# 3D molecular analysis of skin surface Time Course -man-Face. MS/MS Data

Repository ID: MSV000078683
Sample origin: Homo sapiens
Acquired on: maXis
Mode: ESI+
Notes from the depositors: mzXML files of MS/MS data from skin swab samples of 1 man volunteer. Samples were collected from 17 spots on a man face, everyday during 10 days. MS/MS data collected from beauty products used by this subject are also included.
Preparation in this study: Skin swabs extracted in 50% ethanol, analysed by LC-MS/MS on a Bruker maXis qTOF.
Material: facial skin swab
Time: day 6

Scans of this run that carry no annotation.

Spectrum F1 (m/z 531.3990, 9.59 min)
msms <- data.frame(m_z = c(226.956, 238.084, 244.235, 340.767, 394.121, 426.767, 430.909, 465.470, 483.098, 516.875, 524.118, 528.350, 529.367, 529.459, 529.495, 529.525, 529.600, 531.399),
  y = c(214, 157, 200, 171, 147, 185, 128, 133, 214, 181, 166, 128, 395, 171, 400, 143, 185, 999))

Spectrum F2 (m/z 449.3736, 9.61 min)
msms <- data.frame(m_z = c(149.019, 235.133, 242.924, 243.944, 313.040, 335.359, 336.136, 350.819, 352.099, 384.301, 385.195, 385.293, 409.182, 411.331, 447.253, 447.291, 447.337, 449.377),
  y = c(170, 112, 85, 170, 103, 106, 121, 112, 115, 91, 121, 143, 100, 94, 106, 76, 140, 999))

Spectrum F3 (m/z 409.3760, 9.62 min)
msms <- data.frame(m_z = c(110.048, 121.096, 133.107, 135.118, 151.147, 161.129, 163.143, 191.186, 199.149, 205.202, 217.190, 226.950, 285.247, 287.274, 287.311, 315.308, 343.234, 409.374),
  y = c(209, 230, 235, 199, 220, 261, 235, 199, 230, 204, 251, 209, 246, 209, 230, 220, 277, 999))

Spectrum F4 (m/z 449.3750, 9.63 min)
msms <- data.frame(m_z = c(135.052, 167.033, 178.982, 226.958, 242.929, 243.033, 279.116, 310.748, 311.932, 333.924, 379.172, 380.980, 381.302, 400.317, 415.653, 437.108, 446.277, 449.374),
  y = c(91, 85, 89, 113, 71, 113, 103, 79, 75, 67, 95, 101, 52, 63, 61, 67, 119, 999))

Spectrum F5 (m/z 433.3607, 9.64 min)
msms <- data.frame(m_z = c(78.970, 158.960, 184.882, 226.952, 227.958, 228.958, 229.072, 294.943, 351.659, 362.914, 364.835, 367.185, 367.272, 374.216, 405.739, 415.260, 431.294, 433.366),
  y = c(113, 93, 102, 999, 160, 89, 93, 111, 100, 71, 67, 75, 62, 71, 93, 71, 98, 242))

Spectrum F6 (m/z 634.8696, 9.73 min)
msms <- data.frame(m_z = c(78.876, 90.974, 158.965, 184.039, 226.954, 280.184, 362.929, 362.998, 430.917, 432.022, 498.902, 522.752, 540.502, 566.884, 576.575, 590.034, 632.438, 632.573),
  y = c(281, 257, 927, 239, 772, 353, 856, 251, 999, 251, 401, 257, 293, 455, 263, 311, 269, 287))
